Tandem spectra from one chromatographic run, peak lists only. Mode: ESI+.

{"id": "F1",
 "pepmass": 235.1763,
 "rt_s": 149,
 "mzs": [86.0963, 164.0813, 228.9669, 217.0631, 217.1130, 213.9647, 195.9071],
 "intensities": [100, 32, 25, 18, 16, 14, 13]}

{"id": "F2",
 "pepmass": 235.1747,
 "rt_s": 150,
 "mzs": [86.0987, 93.0733, 217.1118, 201.1495, 207.0571],
 "intensities": [100, 19, 13, 11, 8]}

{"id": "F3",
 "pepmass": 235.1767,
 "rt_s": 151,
 "mzs": [86.0966, 209.9882, 220.8871, 121.9892, 194.9516, 195.0166, 229.9974, 199.0988, 217.0822],
 "intensities": [100, 10, 9, 9, 7, 7, 6, 6, 5]}

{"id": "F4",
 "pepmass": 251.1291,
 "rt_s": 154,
 "mzs": [238.0919, 199.1111],
 "intensities": [100, 28]}

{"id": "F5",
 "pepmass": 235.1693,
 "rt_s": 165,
 "mzs": [86.0974, 176.1035, 228.9771, 181.1220],
 "intensities": [100, 12, 8, 7]}

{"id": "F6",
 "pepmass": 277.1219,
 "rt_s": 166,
 "mzs": [277.1205, 120.0826, 166.0867, 231.1103, 175.0011, 158.9255, 181.1228, 203.0905, 259.1137, 211.9274],
 "intensities": [100, 46, 26, 18, 16, 14, 13, 13, 11, 10]}

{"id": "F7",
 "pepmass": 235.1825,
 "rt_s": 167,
 "mzs": [235.1801, 86.0955, 118.0002, 178.1232, 88.0998, 220.1641, 223.9744, 193.9882, 231.9357, 174.0294],
 "intensities": [100, 13, 4, 3, 3, 3, 3, 3, 2, 2]}

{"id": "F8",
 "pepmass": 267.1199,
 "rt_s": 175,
 "mzs": [249.1136, 250.1157, 159.0786, 188.0799, 187.0749, 204.0697, 231.1355, 249.1493, 171.0805, 198.0661],
 "intensities": [100, 31, 13, 7, 6, 5, 5, 5, 5, 5]}

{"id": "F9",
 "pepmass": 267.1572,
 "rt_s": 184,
 "mzs": [267.1559, 249.1090, 250.1160, 176.0039, 203.0724, 244.0151, 187.1096, 204.0766, 190.1219, 202.0110],
 "intensities": [100, 89, 24, 9, 9, 8, 7, 7, 6, 6]}

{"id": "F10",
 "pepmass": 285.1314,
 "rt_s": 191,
 "mzs": [285.1353, 269.1471, 210.1215, 217.0394, 267.1165, 251.1922, 137.1316, 239.1333, 209.1179],
 "intensities": [100, 10, 8, 8, 8, 7, 6, 5, 5]}

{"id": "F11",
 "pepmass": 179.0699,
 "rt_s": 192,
 "mzs": [179.0676, 97.1013, 91.0523, 161.0677, 134.0098, 150.0120],
 "intensities": [100, 18, 13, 13, 12, 10]}

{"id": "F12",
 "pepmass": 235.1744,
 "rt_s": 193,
 "mzs": [86.0965, 207.1491, 228.9547, 174.9903, 228.9759, 216.1208],
 "intensities": [100, 14, 14, 13, 11, 8]}

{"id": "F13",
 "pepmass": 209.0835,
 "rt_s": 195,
 "mzs": [177.0553, 123.0536, 191.1071, 149.0555, 180.9926, 191.0760, 144.0012, 165.0499],
 "intensities": [100, 56, 40, 32, 28, 28, 27, 27]}

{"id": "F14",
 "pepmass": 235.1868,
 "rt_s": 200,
 "mzs": [86.0969, 217.1594, 173.0644, 192.0992, 217.1157],
 "intensities": [100, 16, 16, 10, 10]}

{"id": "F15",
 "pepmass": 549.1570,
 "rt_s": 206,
 "mzs": [549.1497, 193.1056, 250.9116, 348.1102, 498.9394, 454.9390, 547.1742, 366.0844, 458.0487, 249.0603],
 "intensities": [100, 12, 12, 10, 10, 8, 8, 8, 7, 7]}

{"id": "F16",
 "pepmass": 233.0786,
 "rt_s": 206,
 "mzs": [233.0794, 86.0973, 187.0084, 159.0876, 215.1349],
 "intensities": [100, 5, 5, 3, 1]}

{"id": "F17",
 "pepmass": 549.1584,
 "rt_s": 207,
 "mzs": [549.1623, 531.5038, 166.9427, 131.9722, 519.0816, 365.0157, 457.0204, 316.9642, 262.0370, 167.0661],
 "intensities": [100, 17, 8, 8, 7, 7, 7, 7, 6, 6]}

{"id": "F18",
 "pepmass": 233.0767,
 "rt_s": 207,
 "mzs": [233.0794, 86.0955, 195.1194, 120.0628, 191.0784, 228.9768, 210.9654],
 "intensities": [100, 29, 19, 18, 14, 11, 7]}

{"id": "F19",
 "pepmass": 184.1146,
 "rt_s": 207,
 "mzs": [184.1146, 161.1011, 159.9671, 95.0190, 85.1037, 163.1201, 113.0263, 133.9745, 125.0266, 136.1171],
 "intensities": [100, 33, 27, 18, 16, 15, 13, 12, 9, 9]}

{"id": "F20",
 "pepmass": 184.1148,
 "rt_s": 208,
 "mzs": [184.1135, 159.9686, 161.1001, 179.1092, 181.1304, 85.0616, 125.0567, 156.1320, 145.0991, 161.9726],
 "intensities": [100, 71, 64, 32, 21, 20, 16, 15, 12, 12]}

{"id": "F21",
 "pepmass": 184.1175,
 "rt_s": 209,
 "mzs": [161.0980, 184.1150, 156.1409, 159.9691, 140.9928, 166.1144, 138.0888, 180.0223, 74.9527, 113.0295],
 "intensities": [100, 84, 54, 30, 23, 16, 15, 15, 14, 14]}

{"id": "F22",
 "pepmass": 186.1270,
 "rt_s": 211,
 "mzs": [163.1151, 186.1299, 181.1273, 164.1161, 125.0307, 75.0275, 107.0527, 125.9865, 145.1040, 180.1130],
 "intensities": [100, 100, 91, 44, 17, 16, 15, 13, 13, 11]}

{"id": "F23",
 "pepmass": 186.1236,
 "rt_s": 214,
 "mzs": [163.1142, 181.1247, 127.0915, 145.1022, 164.1163, 101.9437, 182.1214, 152.0219, 117.9777, 181.9548],
 "intensities": [100, 64, 31, 16, 14, 13, 12, 10, 9, 8]}

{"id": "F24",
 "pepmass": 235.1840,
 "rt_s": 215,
 "mzs": [235.1810, 86.0960, 87.0995, 155.0748, 192.9470, 152.0051, 229.9987, 217.0868],
 "intensities": [100, 10, 4, 2, 2, 2, 1, 1]}

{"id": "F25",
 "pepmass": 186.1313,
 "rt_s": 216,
 "mzs": [163.1141, 186.1321, 181.1244, 145.1061, 169.0820, 156.1057, 127.0949, 163.9639, 168.0678, 135.9441],
 "intensities": [100, 78, 67, 18, 14, 12, 11, 11, 11, 8]}

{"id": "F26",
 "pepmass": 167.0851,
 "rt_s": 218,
 "mzs": [167.0831, 162.0096, 164.0625, 125.0655, 165.0699, 87.0444, 151.0930, 81.9146],
 "intensities": [100, 14, 9, 8, 8, 6, 6, 4]}

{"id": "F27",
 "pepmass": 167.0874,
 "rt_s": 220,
 "mzs": [167.0868, 165.0697, 124.0846, 84.9624, 105.0326, 143.9884, 150.0690, 162.0052, 151.0531],
 "intensities": [100, 22, 16, 12, 11, 9, 9, 7, 5]}

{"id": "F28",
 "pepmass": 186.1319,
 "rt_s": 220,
 "mzs": [186.1298, 163.1144, 95.0164, 181.1274, 91.0545, 182.1335, 96.0213, 164.1156, 103.0536, 179.9549],
 "intensities": [100, 97, 12, 12, 11, 9, 8, 8, 6, 5]}

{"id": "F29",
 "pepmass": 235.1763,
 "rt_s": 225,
 "mzs": [86.0978, 211.9813, 192.9448, 173.0806, 194.9769, 211.9295],
 "intensities": [100, 12, 10, 8, 8, 8]}

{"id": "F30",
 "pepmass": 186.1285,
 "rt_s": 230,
 "mzs": [186.1318, 163.1141, 181.1228, 182.1336, 107.0525, 83.0831, 127.0898, 145.1042, 183.1257, 164.1226],
 "intensities": [100, 46, 37, 9, 7, 7, 5, 4, 4, 4]}

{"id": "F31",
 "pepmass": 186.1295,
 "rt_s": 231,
 "mzs": [163.1149, 186.1303, 181.1271, 145.1057, 165.1115, 182.1311, 127.0955, 100.0684, 89.0405, 179.9797],
 "intensities": [100, 98, 34, 15, 11, 11, 8, 7, 5, 5]}

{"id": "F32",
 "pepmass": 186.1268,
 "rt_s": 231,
 "mzs": [186.1299, 163.1153, 181.1228, 164.1147, 75.0262, 165.1176, 181.9514, 127.0930, 121.0719, 145.1045],
 "intensities": [100, 73, 56, 36, 13, 13, 10, 9, 5, 5]}

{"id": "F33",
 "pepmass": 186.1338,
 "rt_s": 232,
 "mzs": [163.1148, 181.1242, 164.1142, 145.1021, 146.1145, 127.0927, 142.1227, 164.0125, 159.0001, 182.1317],
 "intensities": [100, 40, 10, 7, 7, 7, 5, 5, 5, 5]}

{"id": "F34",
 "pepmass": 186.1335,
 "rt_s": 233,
 "mzs": [163.1153, 186.1336, 181.1248, 145.1024, 182.1311, 164.1179, 95.0184, 114.9718, 162.0973, 108.0485],
 "intensities": [100, 66, 32, 24, 13, 11, 9, 7, 7, 7]}

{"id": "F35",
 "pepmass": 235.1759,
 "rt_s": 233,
 "mzs": [86.0965, 191.1753, 125.0508],
 "intensities": [100, 10, 10]}

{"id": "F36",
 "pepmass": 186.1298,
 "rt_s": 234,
 "mzs": [163.1152, 186.1303, 181.1272, 127.0866, 93.0364, 145.1015, 89.0413, 164.1132, 107.0564, 108.0569],
 "intensities": [100, 73, 20, 10, 10, 9, 8, 7, 7, 7]}

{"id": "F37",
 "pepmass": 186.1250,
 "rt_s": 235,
 "mzs": [163.1136, 181.1232, 145.1035, 164.1137, 119.0561, 169.0861, 167.1136, 127.0916, 95.0176, 121.0668],
 "intensities": [100, 66, 41, 21, 11, 9, 9, 9, 9, 8]}

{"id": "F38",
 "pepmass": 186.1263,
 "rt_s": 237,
 "mzs": [186.1299, 163.1140, 181.1246, 145.1059, 164.1177, 127.0943, 87.0242, 165.1049, 154.0244, 107.0557],
 "intensities": [100, 91, 45, 10, 8, 7, 7, 7, 7, 6]}

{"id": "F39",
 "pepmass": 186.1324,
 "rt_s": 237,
 "mzs": [186.1301, 163.1139, 181.1255, 127.0921, 107.0876, 164.1237, 145.1072, 89.0441, 165.1144, 182.1227],
 "intensities": [100, 79, 38, 18, 8, 7, 6, 6, 5, 5]}

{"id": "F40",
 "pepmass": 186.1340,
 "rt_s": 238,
 "mzs": [163.1132, 181.1253, 145.1037, 164.1176, 127.0957, 97.0334, 79.0210, 115.0620, 182.1320, 125.0291],
 "intensities": [100, 39, 21, 10, 7, 5, 4, 4, 4, 4]}

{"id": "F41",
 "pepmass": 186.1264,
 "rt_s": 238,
 "mzs": [163.1157, 181.1275, 145.1046, 164.1155, 117.0681, 95.0175, 182.1300, 146.1020, 165.1123, 127.0962],
 "intensities": [100, 44, 29, 8, 6, 6, 6, 6, 6, 5]}

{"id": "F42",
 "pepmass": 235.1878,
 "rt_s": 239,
 "mzs": [86.0958, 145.0211, 176.0776, 219.0313, 187.0750, 185.0497, 197.0605],
 "intensities": [100, 19, 12, 11, 10, 6, 5]}

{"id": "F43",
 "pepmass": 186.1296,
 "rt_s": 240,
 "mzs": [163.1153, 186.1295, 181.1260, 164.1153, 145.1071, 77.0069, 95.0157, 125.0975, 93.0382, 99.0615],
 "intensities": [100, 72, 15, 15, 14, 5, 4, 4, 4, 4]}

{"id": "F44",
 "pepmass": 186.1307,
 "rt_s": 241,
 "mzs": [186.1312, 163.1144, 181.1270, 164.1168, 145.1081, 182.1263, 127.0940, 107.0606, 93.0386, 172.0144],
 "intensities": [100, 81, 21, 9, 8, 7, 7, 4, 4, 2]}

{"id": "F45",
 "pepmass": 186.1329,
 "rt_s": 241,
 "mzs": [163.1144, 186.1303, 181.1278, 164.1143, 127.0981, 122.0203, 145.1059, 84.9579, 93.0308, 99.0666],
 "intensities": [100, 62, 17, 9, 8, 4, 3, 3, 3, 3]}

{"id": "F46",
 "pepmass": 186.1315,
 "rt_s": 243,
 "mzs": [186.1308, 163.1145, 181.1255, 164.1152, 145.1076, 182.1272, 167.1148, 79.0240, 177.0169, 127.0924],
 "intensities": [100, 94, 40, 12, 11, 8, 5, 5, 4, 4]}

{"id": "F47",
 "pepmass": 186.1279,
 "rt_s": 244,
 "mzs": [163.1155, 186.1317, 181.1255, 164.1192, 145.1030, 127.0943, 182.1368, 121.0671, 182.1290, 81.0741],
 "intensities": [100, 81, 24, 23, 16, 11, 9, 7, 6, 6]}

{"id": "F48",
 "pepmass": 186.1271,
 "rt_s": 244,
 "mzs": [163.1160, 181.1256, 164.1164, 127.0890, 77.0104, 122.0643, 75.0249, 145.1027, 143.0925, 165.1105],
 "intensities": [100, 25, 12, 7, 6, 5, 5, 4, 4, 4]}

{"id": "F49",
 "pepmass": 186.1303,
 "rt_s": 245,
 "mzs": [163.1157, 186.1313, 181.1244, 164.1153, 145.1042, 127.0957, 182.1312, 75.0289, 95.0181, 177.0291],
 "intensities": [100, 95, 37, 24, 15, 8, 7, 5, 5, 5]}

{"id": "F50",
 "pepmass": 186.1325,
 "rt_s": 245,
 "mzs": [163.1155, 186.1322, 181.1280, 164.1159, 182.1280, 127.0937, 127.0803, 145.1045, 169.0865, 165.1124],
 "intensities": [100, 62, 24, 14, 12, 6, 4, 3, 3, 3]}

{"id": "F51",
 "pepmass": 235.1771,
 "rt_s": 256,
 "mzs": [235.1808, 86.0966, 218.1455, 87.0997, 206.9798, 188.9865, 100.9904, 187.8367],
 "intensities": [100, 42, 8, 6, 6, 5, 4, 3]}

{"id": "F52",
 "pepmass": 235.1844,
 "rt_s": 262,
 "mzs": [235.1808, 86.0976, 87.0972],
 "intensities": [100, 13, 2]}

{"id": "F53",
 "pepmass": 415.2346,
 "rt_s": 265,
 "mzs": [227.1258, 97.1025, 189.1137, 213.1054, 161.0984, 231.1348, 191.0639, 337.2015, 192.0673, 228.1274],
 "intensities": [100, 58, 45, 44, 42, 42, 39, 39, 38, 36]}

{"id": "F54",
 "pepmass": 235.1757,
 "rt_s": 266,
 "mzs": [86.0947, 121.0246, 123.0427, 190.1647, 105.0656],
 "intensities": [100, 25, 17, 15, 14]}

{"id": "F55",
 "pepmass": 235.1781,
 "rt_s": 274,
 "mzs": [235.1797, 86.0960, 199.0967, 155.0788, 175.0811, 229.9945],
 "intensities": [100, 21, 2, 2, 1, 1]}

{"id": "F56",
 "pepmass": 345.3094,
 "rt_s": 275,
 "mzs": [345.3101, 240.2319, 241.2377, 165.0508, 293.1994, 139.1051, 328.1987, 242.8809],
 "intensities": [100, 63, 20, 14, 10, 9, 7, 6]}

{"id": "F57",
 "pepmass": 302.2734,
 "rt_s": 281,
 "mzs": [266.2478, 267.2456, 248.2399, 264.2325, 302.2731, 284.2624, 285.2650, 234.2236, 237.0711, 227.0885],
 "intensities": [100, 22, 21, 20, 17, 15, 15, 11, 9, 8]}

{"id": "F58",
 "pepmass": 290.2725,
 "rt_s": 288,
 "mzs": [290.2720, 242.2529, 166.0987, 202.1024, 243.2685, 272.2654, 203.1125, 234.9973, 240.1460, 288.2581],
 "intensities": [100, 18, 18, 12, 11, 11, 11, 10, 9, 8]}

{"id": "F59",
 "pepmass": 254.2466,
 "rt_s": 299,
 "mzs": [254.2503, 237.2548, 237.1086, 109.1034, 112.0802, 236.2324],
 "intensities": [100, 14, 11, 10, 10, 10]}

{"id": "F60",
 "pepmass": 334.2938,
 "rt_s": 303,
 "mzs": [256.0186, 202.9726, 275.1646, 317.2804, 299.2832, 298.2818, 264.2001, 329.0863, 316.2935, 181.0253],
 "intensities": [100, 80, 77, 77, 71, 66, 51, 51, 49, 48]}

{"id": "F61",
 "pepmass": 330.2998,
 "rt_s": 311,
 "mzs": [330.3040, 294.2832, 264.2730, 276.2688, 91.0520, 312.2935, 311.0573, 312.3183, 211.2019, 207.1230],
 "intensities": [100, 96, 49, 39, 34, 31, 28, 24, 24, 20]}

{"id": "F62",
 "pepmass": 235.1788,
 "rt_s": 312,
 "mzs": [235.1827, 86.0969, 135.1141, 175.0569],
 "intensities": [100, 24, 3, 3]}

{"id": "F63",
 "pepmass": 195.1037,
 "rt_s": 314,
 "mzs": [167.0688, 195.1020, 95.0427],
 "intensities": [100, 55, 15]}

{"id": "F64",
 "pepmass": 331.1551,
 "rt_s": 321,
 "mzs": [148.9888, 257.2504, 278.2136, 269.2627, 295.2186, 93.0715, 237.1552, 188.0912, 173.1116, 296.2067],
 "intensities": [100, 23, 21, 19, 16, 15, 14, 12, 12, 11]}

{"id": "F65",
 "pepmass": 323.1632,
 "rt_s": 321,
 "mzs": [252.0701, 263.1648, 155.0852, 161.0980, 239.0655, 214.0981, 321.2003, 267.1389],
 "intensities": [100, 92, 82, 79, 76, 59, 59, 55]}

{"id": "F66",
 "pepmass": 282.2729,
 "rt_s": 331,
 "mzs": [93.0726, 280.1926, 157.0306, 170.1921, 238.2509, 236.8835, 265.2816],
 "intensities": [100, 87, 76, 68, 68, 32, 28]}

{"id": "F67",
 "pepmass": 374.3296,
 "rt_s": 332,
 "mzs": [255.2305, 374.3266, 237.1136, 269.2722, 238.1161, 257.1163, 209.1590, 157.0816, 119.0521, 121.0648],
 "intensities": [100, 89, 27, 23, 20, 16, 15, 13, 12, 12]}

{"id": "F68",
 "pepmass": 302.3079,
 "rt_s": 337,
 "mzs": [302.3092, 284.2944, 254.2896, 95.0831, 101.0602, 286.8553, 111.0809, 183.1111, 229.0874, 123.1231],
 "intensities": [100, 70, 15, 10, 9, 9, 7, 7, 7, 6]}

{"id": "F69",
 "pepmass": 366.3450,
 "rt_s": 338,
 "mzs": [366.3446, 281.2900, 282.2968, 269.0266, 171.1164, 210.1292, 330.2932, 350.1801, 293.1380, 364.1834],
 "intensities": [100, 22, 17, 9, 8, 7, 6, 5, 5, 4]}

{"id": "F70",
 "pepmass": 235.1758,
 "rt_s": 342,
 "mzs": [86.0968, 193.1243, 225.0087, 210.9381],
 "intensities": [100, 13, 9, 7]}

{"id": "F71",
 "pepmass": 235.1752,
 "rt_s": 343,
 "mzs": [235.1771, 86.0954, 174.9890, 212.9443],
 "intensities": [100, 14, 2, 2]}

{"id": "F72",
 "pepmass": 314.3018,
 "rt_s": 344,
 "mzs": [296.2950, 297.2940, 161.0202, 187.1138, 269.2692, 117.0734, 173.0819, 291.0201, 183.1401, 109.1011],
 "intensities": [100, 22, 9, 7, 7, 7, 7, 7, 7, 6]}

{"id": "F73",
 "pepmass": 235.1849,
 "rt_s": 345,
 "mzs": [235.1811, 86.0962, 161.0566, 176.1130, 214.0133, 210.9578, 228.9826],
 "intensities": [100, 15, 2, 2, 2, 2, 1]}

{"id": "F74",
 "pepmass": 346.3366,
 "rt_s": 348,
 "mzs": [346.3370, 310.3108, 280.2986, 328.3192, 211.1084, 344.8251, 232.0661],
 "intensities": [100, 25, 20, 14, 13, 10, 7]}

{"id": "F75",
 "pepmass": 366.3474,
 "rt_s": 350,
 "mzs": [366.3428, 282.2704, 85.0721, 237.0911, 121.0587, 258.2054, 305.1652, 283.2800, 274.9111, 319.1997],
 "intensities": [100, 22, 17, 14, 13, 12, 12, 8, 7, 7]}

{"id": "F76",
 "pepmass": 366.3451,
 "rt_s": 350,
 "mzs": [366.3460, 282.2813, 283.2769, 251.1217, 329.2404, 364.1290, 163.0721, 318.9581, 339.1923, 364.2938],
 "intensities": [100, 52, 12, 11, 9, 8, 7, 7, 6, 5]}

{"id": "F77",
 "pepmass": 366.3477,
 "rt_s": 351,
 "mzs": [366.3485, 282.2816, 283.2847, 284.3064, 83.0474, 105.0706, 326.0988],
 "intensities": [100, 52, 28, 18, 15, 10, 10]}

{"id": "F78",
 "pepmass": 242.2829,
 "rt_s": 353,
 "mzs": [242.2859, 225.1874],
 "intensities": [100, 9]}

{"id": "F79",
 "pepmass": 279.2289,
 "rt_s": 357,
 "mzs": [95.0873, 109.0653, 209.1463, 92.0588, 250.9147, 177.1269, 243.0478, 123.1184, 183.1360, 167.1099],
 "intensities": [100, 70, 67, 61, 61, 56, 50, 47, 42, 40]}

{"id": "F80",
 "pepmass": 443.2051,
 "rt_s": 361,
 "mzs": [443.2049, 363.2487, 107.0905, 283.2121, 205.1201, 237.1211, 253.1030, 338.3127, 142.9347, 290.2029],
 "intensities": [100, 18, 9, 9, 8, 7, 7, 6, 6, 5]}

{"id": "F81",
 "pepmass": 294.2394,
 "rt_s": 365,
 "mzs": [294.2372, 277.2158, 259.2074, 179.1427, 267.1368, 180.1552, 235.1741, 156.1093, 278.2282],
 "intensities": [100, 26, 18, 14, 11, 9, 9, 8, 7]}

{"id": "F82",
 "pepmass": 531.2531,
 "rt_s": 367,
 "mzs": [531.2563, 334.2068, 209.1215, 457.1292, 163.1181, 181.0916, 235.1362, 310.2015, 411.3017, 210.9612],
 "intensities": [100, 10, 8, 7, 7, 7, 7, 6, 6, 6]}

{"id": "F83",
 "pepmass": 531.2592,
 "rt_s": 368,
 "mzs": [531.2562, 451.3727, 452.3812, 163.1186, 411.3074, 529.3431, 382.2025, 177.0914, 133.0865, 259.2349],
 "intensities": [100, 16, 9, 8, 8, 8, 7, 6, 6, 5]}

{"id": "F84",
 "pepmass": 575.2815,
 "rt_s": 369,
 "mzs": [575.2843, 149.0235, 317.2112, 385.0876, 496.3331, 495.3204, 193.0523, 455.3278, 258.9954, 141.0868],
 "intensities": [100, 11, 9, 8, 5, 5, 4, 4, 3, 3]}

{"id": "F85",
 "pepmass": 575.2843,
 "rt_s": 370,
 "mzs": [575.2834, 455.3311, 456.3424, 495.3331, 189.0939, 483.3669, 545.5407, 553.3691, 289.1704, 125.0970],
 "intensities": [100, 7, 5, 4, 3, 3, 3, 3, 3, 3]}

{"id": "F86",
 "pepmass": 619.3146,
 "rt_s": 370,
 "mzs": [619.3076, 540.0067, 289.9484, 393.9765, 477.9842, 413.9761, 247.9305, 133.0882, 499.3585, 245.9341],
 "intensities": [100, 19, 9, 9, 7, 7, 7, 6, 6, 6]}

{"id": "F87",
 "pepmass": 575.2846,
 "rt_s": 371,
 "mzs": [575.2859, 455.3284, 471.3364, 342.8995, 572.2743, 456.3404, 109.1017, 196.0802, 175.1317, 333.1892],
 "intensities": [100, 20, 10, 9, 9, 8, 8, 7, 7, 7]}

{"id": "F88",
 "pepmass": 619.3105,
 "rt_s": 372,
 "mzs": [619.3111, 499.3581, 351.9586, 540.0010, 413.9776, 290.9232, 393.9666, 558.0363, 500.3555, 254.9292],
 "intensities": [100, 7, 6, 5, 5, 3, 3, 3, 3, 3]}

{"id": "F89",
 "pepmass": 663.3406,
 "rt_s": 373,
 "mzs": [663.3331, 543.3890, 544.3831, 443.2560, 177.1004, 195.0662, 245.0475, 296.2989, 429.3484, 175.1175],
 "intensities": [100, 9, 5, 3, 3, 3, 3, 3, 2, 2]}

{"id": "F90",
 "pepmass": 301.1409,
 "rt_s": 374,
 "mzs": [301.1377, 261.1894, 291.1533, 125.0327, 230.8659, 299.1032, 249.9003, 253.1908, 183.1401, 245.0767],
 "intensities": [100, 21, 15, 15, 12, 11, 10, 9, 7, 6]}

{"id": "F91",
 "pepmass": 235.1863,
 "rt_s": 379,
 "mzs": [86.0964, 140.0069, 174.1006],
 "intensities": [100, 21, 12]}

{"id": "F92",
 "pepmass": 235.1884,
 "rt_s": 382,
 "mzs": [86.0958, 88.1043, 87.1030, 203.1203, 211.9616, 194.0840],
 "intensities": [100, 19, 18, 15, 15, 14]}

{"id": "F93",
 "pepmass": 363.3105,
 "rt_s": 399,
 "mzs": [195.1276, 133.0827, 103.0504, 213.2241, 89.0570],
 "intensities": [100, 46, 27, 23, 7]}

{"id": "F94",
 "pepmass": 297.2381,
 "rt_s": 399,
 "mzs": [297.2358, 126.0266, 107.0825, 173.1059, 239.0853, 273.1367, 197.0940, 213.0417, 181.0830, 277.2094],
 "intensities": [100, 13, 13, 11, 10, 10, 9, 9, 8, 8]}

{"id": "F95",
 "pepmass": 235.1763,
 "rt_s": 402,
 "mzs": [86.0981, 194.1016, 87.9771, 217.0875, 87.0977],
 "intensities": [100, 21, 20, 18, 16]}

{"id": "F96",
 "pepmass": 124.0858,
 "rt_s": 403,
 "mzs": [124.0865, 123.0945, 124.0358],
 "intensities": [100, 12, 9]}

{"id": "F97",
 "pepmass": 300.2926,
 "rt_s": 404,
 "mzs": [300.2921, 283.2616, 263.2410, 298.2746, 235.2494, 283.2893, 282.2569, 281.2382, 179.1400, 157.0832],
 "intensities": [100, 17, 11, 7, 7, 6, 6, 3, 3, 3]}

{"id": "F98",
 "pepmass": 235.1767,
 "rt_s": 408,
 "mzs": [235.1804, 86.0973, 87.1068, 207.1593],
 "intensities": [100, 12, 3, 1]}

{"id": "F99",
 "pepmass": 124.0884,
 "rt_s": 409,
 "mzs": [124.0857, 107.0717],
 "intensities": [100, 8]}

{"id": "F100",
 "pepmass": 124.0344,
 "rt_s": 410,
 "mzs": [124.0897, 124.0376, 123.0953],
 "intensities": [100, 47, 8]}

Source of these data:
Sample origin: Homo sapiens
Instrument: maXis
Preparation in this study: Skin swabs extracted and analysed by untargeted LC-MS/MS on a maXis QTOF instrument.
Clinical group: psoriasis
Material: skin swab
Data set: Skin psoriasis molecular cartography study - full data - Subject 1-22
